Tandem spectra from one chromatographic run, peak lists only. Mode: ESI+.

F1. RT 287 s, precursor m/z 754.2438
Ion m/z            RelativeIntensity
-------------------------------------
87.0836            11
116.1145           13
134.0716           3
523.8111           20
565.2448           46
621.3127           100
644.2975           30
694.3466           31
694.3799           90
713.2437           16
754.2543           24

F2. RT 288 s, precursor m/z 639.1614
Ion m/z            RelativeIntensity
-------------------------------------
215.1427           3
216.1462           2
223.0516           8
224.0550           5
271.2053           7
272.2091           7
279.1140           9
280.1177           7
335.1770           11
336.1805           12
397.0600           3
398.0636           3
433.1542           2
434.1570           2
453.1216           12
454.1250           13
509.1828           27
510.1860           32
565.2455           16
566.2479           41
620.3201           4
621.3085           22
622.3101           100
623.3600           4
623.7313           4
623.9471           7
624.1409           4
624.3262           3

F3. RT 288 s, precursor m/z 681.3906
Ion m/z            RelativeIntensity
-------------------------------------
59.0628            3
215.1423           1
223.0517           4
271.2055           3
279.1144           5
335.1770           6
397.0612           1
453.1223           8
509.1860           32
565.2472           26
619.3273           1
621.3103           100
622.3110           5

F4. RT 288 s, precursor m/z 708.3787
Ion m/z            RelativeIntensity
-------------------------------------
88.0770            11
335.1837           1
509.1861           2
565.2347           1
565.2670           1
621.3093           15
706.1068           1
708.3773           100

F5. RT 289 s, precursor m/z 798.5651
Ion m/z            RelativeIntensity
-------------------------------------
178.1607           1
184.0741           16
496.3464           1
526.3126           1
544.3329           1
613.4732           1
621.3243           1
698.5679           1
700.5611           2
780.5504           23
796.0789           1
798.5581           100

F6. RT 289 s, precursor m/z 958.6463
Ion m/z            RelativeIntensity
-------------------------------------
271.2090           1
335.1730           2
338.3407           1
453.1169           2
509.1837           8
565.2462           11
621.3094           100
958.6429           44

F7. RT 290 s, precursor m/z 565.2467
Ion m/z            RelativeIntensity
-------------------------------------
57.0732            1
159.0807           1
205.0397           2
213.1643           1
215.1435           3
223.0521           19
241.0624           2
243.1743           1
271.2048           4
279.1155           13
297.1288           2
335.1780           7
371.0586           2
377.0937           1
397.0598           5
453.1241           21
509.1848           74
565.2454           100

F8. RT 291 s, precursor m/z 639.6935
Ion m/z            RelativeIntensity
-------------------------------------
215.1445           3
216.1476           2
223.0534           9
224.0566           5
241.0643           1
271.2077           5
272.2107           7
279.1160           9
280.1199           7
297.1255           1
335.1791           8
336.1830           11
397.0625           3
398.0655           3
433.1533           2
434.1576           2
453.1238           10
454.1278           15
509.1862           23
510.1893           48
511.1876           1
565.2499           9
566.2512           45
620.3240           3
621.3134           5
622.3121           100
623.3352           7
623.9490           5

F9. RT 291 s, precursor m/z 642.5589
Ion m/z            RelativeIntensity
-------------------------------------
223.0516           2
224.0544           2
279.1116           2
280.1204           2
281.1212           1
336.1861           1
337.1860           2
338.1869           1
453.1215           1
454.1233           3
455.1279           2
456.1391           3
457.1405           2
509.1871           2
510.1854           3
510.2080           1
511.1924           5
512.1975           10
513.1940           12
566.2543           1
568.2491           3
568.2712           1
569.2572           11
622.3021           2
622.3298           1
623.3148           2
624.3130           3
625.3198           100

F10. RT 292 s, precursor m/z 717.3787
Ion m/z            RelativeIntensity
-------------------------------------
97.0764            31
184.0697           24
184.0804           15
264.2726           6
284.1055           2
285.2294           2
537.4907           4
621.3068           6
644.3045           23
659.2281           13
699.5207           10
717.3733           100

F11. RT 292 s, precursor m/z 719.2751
Ion m/z            RelativeIntensity
-------------------------------------
86.0989            1
166.0686           1
184.0737           81
367.1115           2
463.3213           2
465.3431           2
642.4895           1
659.2614           2
701.5638           8
716.9736           1
717.2822           2
719.2789           100

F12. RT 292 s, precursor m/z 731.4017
Ion m/z            RelativeIntensity
-------------------------------------
111.0929           100
184.0739           18
339.2685           1
643.2962           21

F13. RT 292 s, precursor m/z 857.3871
Ion m/z            RelativeIntensity
-------------------------------------
116.9703           3
134.9760           1
195.0377           23
237.0830           100
643.2899           1
857.3832           46

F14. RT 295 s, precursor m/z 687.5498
Ion m/z            RelativeIntensity
-------------------------------------
184.0736           36
627.3162           85
645.3251           28
646.2993           38
670.4336           1
687.5407           100

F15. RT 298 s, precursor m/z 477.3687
Ion m/z            RelativeIntensity
-------------------------------------
57.0724            1
59.0626            52
195.0378           2
195.0627           1
213.1567           1
223.0477           1
239.1388           4
271.2021           1
279.1225           1
305.0416           1
310.9712           1
330.9498           2
335.1705           2
353.1465           1
361.0991           3
389.3292           2
404.2595           2
416.9395           1
417.0603           3
417.1589           11
417.2991           1
419.2928           1
445.3755           1
460.2686           2
460.2976           3
460.3703           1
477.3707           100

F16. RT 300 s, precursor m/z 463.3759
Ion m/z            RelativeIntensity
-------------------------------------
71.0885            2
111.1192           6
125.0630           4
127.0366           4
127.0588           2
137.0603           9
147.0671           2
165.0937           9
165.1679           4
167.0710           16
179.0794           11
201.1243           3
219.1431           2
238.9940           3
337.3425           8
342.0262           7
399.3683           1
403.3431           12
403.3651           19
427.3538           7
427.3626           3
428.3551           27
445.3723           24
445.3921           4
446.0945           4
446.3682           6
446.4016           4
463.3759           100

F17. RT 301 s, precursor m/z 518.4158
Ion m/z            RelativeIntensity
-------------------------------------
83.0872            1
100.1137           69
125.0930           3
280.1849           4
313.2854           3
419.2988           16
431.3469           11
432.3310           3
441.2194           5
458.2955           7
460.4349           7
483.3556           7
518.4187           100

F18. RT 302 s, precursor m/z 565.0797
Ion m/z            RelativeIntensity
-------------------------------------
116.9657           3
159.0174           2
195.0350           24
268.9445           3
295.0074           1
310.9974           6
329.0073           13
353.0457           5
371.0538           100
509.1883           3
565.0795           7

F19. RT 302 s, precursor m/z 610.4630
Ion m/z            RelativeIntensity
-------------------------------------
165.0915           28
180.0852           2
431.3859           100
593.4407           9
610.4647           36

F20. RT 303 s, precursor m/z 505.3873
Ion m/z            RelativeIntensity
-------------------------------------
85.1023            3
89.0587            1
137.0595           5
193.1143           5
195.0303           4
207.1439           3
361.2698           4
375.2005           4
375.2087           9
376.2144           4
376.2298           9
399.3582           4
417.3773           12
432.2809           4
445.3696           20
445.3930           11
447.3993           24
447.4277           6
488.3271           18
488.3495           35
505.3887           100

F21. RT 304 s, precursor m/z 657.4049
Ion m/z            RelativeIntensity
-------------------------------------
116.9683           8
134.9785           2
152.9921           1
195.0357           100
448.9878           1
553.3171           2
558.4556           3
616.1796           1
657.4144           28

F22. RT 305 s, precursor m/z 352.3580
Ion m/z            RelativeIntensity
-------------------------------------
57.0714            3
95.0855            2
128.9523           6
135.1200           11
146.8753           28
148.8900           9
232.9849           100
250.9981           28
293.0004           92
335.2871           31
335.3210           10

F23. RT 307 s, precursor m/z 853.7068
Ion m/z            RelativeIntensity
-------------------------------------
59.0531            2
117.0883           3
175.1344           8
184.0748           1
195.0400           1
233.1715           5
287.0007           3
291.2138           5
349.2658           4
371.0456           2
541.3909           100
638.4542           2
697.5148           1
697.5670           1
698.5439           1
713.4969           4
791.3261           2
792.4799           2
793.4691           3
795.5138           2
836.4202           2
836.6477           1
836.6837           33
853.7091           76

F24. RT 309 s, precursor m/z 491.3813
Ion m/z            RelativeIntensity
-------------------------------------
59.0610            100

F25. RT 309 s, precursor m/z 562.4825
Ion m/z            RelativeIntensity
-------------------------------------
83.0858            11
89.0562            8
100.1150           100
133.0854           7
195.0363           4

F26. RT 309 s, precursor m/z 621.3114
Ion m/z            RelativeIntensity
-------------------------------------
143.0757           1
147.1217           1
205.0401           1
215.1441           2
223.0491           5
223.0677           1
241.0656           1
269.1916           1
271.2040           3
279.1136           5
297.1210           1
324.9006           1
335.1829           4
397.0557           2
397.0744           1
433.1559           2
453.1245           7
453.1630           1
483.3161           1
499.3632           1
509.1852           27
526.2097           1
539.3655           1
543.3273           1
561.3452           10
562.3976           1
565.2437           23
621.3068           100

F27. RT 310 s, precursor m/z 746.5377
Ion m/z            RelativeIntensity
-------------------------------------
184.0754           23
184.0994           1
429.4073           2
492.4599           2
494.3283           2
514.4327           1
514.4528           20
552.4066           4
638.4227           1
638.4471           6
638.4797           1
686.4484           2
687.4637           3
688.5465           4
711.5612           3
729.5464           1
746.5283           100

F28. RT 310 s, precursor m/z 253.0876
Ion m/z            RelativeIntensity
-------------------------------------
59.0630            40
88.9383            3
114.9524           2
116.9682           73
134.9788           6
152.9891           3
195.0370           100

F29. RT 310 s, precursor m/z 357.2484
Ion m/z            RelativeIntensity
-------------------------------------
55.0585            3
57.0718            2
59.0621            2
79.0547            1
81.0689            1
86.0936            1
104.1140           1
135.9245           2
136.9287           6
162.9461           25
166.0614           1
176.9459           2
180.9539           3
184.0737           4
222.0173           10
236.2381           14
236.2604           1
236.9693           1
237.0094           2
240.0304           2
264.2627           2
297.0289           3
340.3221           9
340.3521           7
342.2535           4
348.2470           30
348.2723           5
357.2501           100

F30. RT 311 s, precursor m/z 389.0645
Ion m/z            RelativeIntensity
-------------------------------------
116.9681           29
134.9793           5
152.9892           2
195.0363           100
329.0093           1
371.0553           22
389.0657           7

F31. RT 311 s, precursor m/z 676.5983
Ion m/z            RelativeIntensity
-------------------------------------
86.0978            2
125.0007           5
184.0738           100
185.0767           36
658.5338           8
674.3788           5

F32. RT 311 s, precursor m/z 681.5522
Ion m/z            RelativeIntensity
-------------------------------------
59.0633            4
184.0742           8
185.0770           3
331.1292           4
377.0898           2
433.1504           3
433.1736           3
468.4671           2
474.4651           2
496.2564           3
496.2771           2
498.4885           11
498.5074           7
509.1857           2
552.3089           2
552.3392           5
565.2635           3
583.2556           2
608.3958           6
608.4320           1
621.2816           4
621.3275           9
622.4752           31
622.5477           2
639.3175           15
664.4550           22
676.5714           4
681.5515           100

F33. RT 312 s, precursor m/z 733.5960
Ion m/z            RelativeIntensity
-------------------------------------
184.0737           33
657.5413           1
675.5426           100
733.5920           15

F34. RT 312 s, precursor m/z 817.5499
Ion m/z            RelativeIntensity
-------------------------------------
163.1122           7
184.0748           5
195.0371           4
219.1742           12
444.2153           6
444.2408           2
470.2201           4
475.2731           5
503.2953           14
526.2968           7
576.2689           18
632.3354           26
638.4775           2
670.3670           2
675.5732           2
688.3977           62
688.4549           2
697.5082           5
713.4715           6
713.5040           9
731.5022           4
744.4578           20
755.4838           4
757.5267           13
759.5707           12
800.5024           3
800.5363           7
817.5491           100

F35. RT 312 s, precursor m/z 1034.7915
Ion m/z            RelativeIntensity
-------------------------------------
514.4563           8
638.4328           5
638.4576           15
697.5242           100
698.5339           3
840.6395           2
1034.7969          29

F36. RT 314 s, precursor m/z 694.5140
Ion m/z            RelativeIntensity
-------------------------------------
184.0725           1
253.2516           1
280.2644           2
346.0121           1
346.0271           1
407.2515           2
448.7803           2
458.4224           1
474.4698           11
492.4733           9
493.4620           1
579.5341           58
610.3970           1
618.0061           1
624.4089           1
628.4115           1
636.4745           1
636.4891           1
654.4130           3
654.4422           1
664.9799           9
677.5434           1
692.2761           1
694.5204           100

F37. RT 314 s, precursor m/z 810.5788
Ion m/z            RelativeIntensity
-------------------------------------
184.0738           21
557.1599           1
616.1791           37
697.5161           1
750.4708           11
752.5258           100
774.5158           3
792.5488           1
792.5896           4
810.5908           95

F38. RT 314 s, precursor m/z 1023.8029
Ion m/z            RelativeIntensity
-------------------------------------
184.0731           9
514.4740           2
518.4791           7
519.4888           16
537.4901           2
638.4492           13
638.4758           9
643.3045           2
675.5453           42
675.6096           2
676.5850           2
681.5590           4
697.5236           100
697.8674           2
698.5329           8
721.2407           3
829.5334           6
829.6082           6
860.3904           2
861.6121           2
903.4426           2
919.4343           9
919.4923           4
961.4861           5
963.4823           6
963.5248           8
1005.6375          21
1021.7744          3

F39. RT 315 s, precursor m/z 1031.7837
Ion m/z            RelativeIntensity
-------------------------------------
104.1118           1
184.0699           2
328.2665           1
380.3583           2
468.9962           1
492.4843           3
638.4704           4
643.2651           5
694.5103           3
694.5283           3
694.5529           4
697.5209           16
698.5110           7
698.5417           3
699.5685           2
741.4708           2
837.2920           9
837.3353           4
837.4600           2
837.4865           2
837.5063           1
837.6172           1
909.3987           3
923.5558           1
971.4300           3
971.4960           3
1014.6724          2
1031.7810          100

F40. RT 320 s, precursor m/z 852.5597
Ion m/z            RelativeIntensity
-------------------------------------
184.0738           7
575.5048           100
835.5339           12
852.5511           62

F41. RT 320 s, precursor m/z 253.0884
Ion m/z            RelativeIntensity
-------------------------------------
59.0630            39
88.9374            3
114.9528           3
116.9687           72
134.9797           6
152.9898           3
195.0367           100
253.0908           10

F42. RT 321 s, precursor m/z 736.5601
Ion m/z            RelativeIntensity
-------------------------------------
184.0733           19
540.4742           2
540.4882           1
664.4738           2
676.3497           1
678.5099           100
736.5580           20

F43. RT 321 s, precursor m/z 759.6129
Ion m/z            RelativeIntensity
-------------------------------------
184.0737           33
683.5496           1
701.5587           100
759.6093           16

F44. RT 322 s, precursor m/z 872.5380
Ion m/z            RelativeIntensity
-------------------------------------
184.0731           15
678.5061           100
723.5455           2
724.5461           1
773.5532           4
814.6212           2
872.5391           39

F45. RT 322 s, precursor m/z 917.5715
Ion m/z            RelativeIntensity
-------------------------------------
540.4747           5
664.4667           15
723.5380           100
917.5731           16

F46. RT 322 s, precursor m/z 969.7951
Ion m/z            RelativeIntensity
-------------------------------------
101.0958           1
117.0914           3
159.1397           1
175.1325           6
233.1748           7
291.2202           4
309.2216           1
349.2570           4
407.2866           1
407.3041           3
465.3496           1
655.3886           1
657.4786           100
664.4714           3
723.5485           5
725.5839           1
761.4714           1
761.4946           2
774.5538           2
775.5004           2
775.5646           3
775.6204           1
779.4933           4
821.5125           2
821.5575           3
845.4946           1
952.7627           29
969.7922           94

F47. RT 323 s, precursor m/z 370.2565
Ion m/z            RelativeIntensity
-------------------------------------
55.0549            1
81.0725            1
86.0994            3
100.1136           2
104.1084           5
109.1022           1
118.9204           7
136.9308           4
162.9455           36
184.0758           5
199.0630           2
222.0209           8
240.0311           1
262.2523           31
264.2637           4
301.1722           4
331.7096           4
340.7176           4
353.3342           4
355.2527           3
361.2518           27
370.2603           100

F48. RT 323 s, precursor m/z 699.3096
Ion m/z            RelativeIntensity
-------------------------------------
184.0695           27
184.0966           5
195.0354           36
330.2268           4
516.4677           73
640.4669           100
640.4958           15
697.5207           16

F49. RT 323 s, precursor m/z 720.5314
Ion m/z            RelativeIntensity
-------------------------------------
100.1128           4
184.0733           8
280.2659           3
280.2843           1
346.0172           2
415.1814           1
461.7956           1
500.4863           10
501.4827           1
509.1778           1
518.4949           7
540.5006           1
558.5231           3
621.3433           24
621.3913           1
636.4217           2
650.4194           2
654.4183           2
661.4361           1
680.4352           7
690.9904           7
691.0166           1
718.2384           2
720.5397           100

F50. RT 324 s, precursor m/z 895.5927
Ion m/z            RelativeIntensity
-------------------------------------
184.0732           20
701.5614           100
895.5920           17

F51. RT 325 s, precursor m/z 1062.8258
Ion m/z            RelativeIntensity
-------------------------------------
184.0775           7
250.8753           2
540.4800           6
664.4606           12
665.4749           5
697.5264           1
700.5751           4
701.5182           1
701.5634           42
702.5675           6
723.5425           100
723.5936           9
724.5182           6
724.5597           9
725.5743           4
868.4885           3
1010.7318          2
1062.8342          8

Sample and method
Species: Homo sapiens
Study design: Plasma from patients with treatment-resistant depression undergoing electroconvulsive therapy was profiled by untargeted LC-MS. Samples were taken before the first ECT treatment and about 3 weeks later, before the tenth treatment, to look for biomarkers of treatment response.
Sample: treatment: electroconvulsive therapy; clinical group: treatment-resistant depression; material: blood plasma; method: QTOF positive mode; time: about 3 weeks, before tenth ECT
Study: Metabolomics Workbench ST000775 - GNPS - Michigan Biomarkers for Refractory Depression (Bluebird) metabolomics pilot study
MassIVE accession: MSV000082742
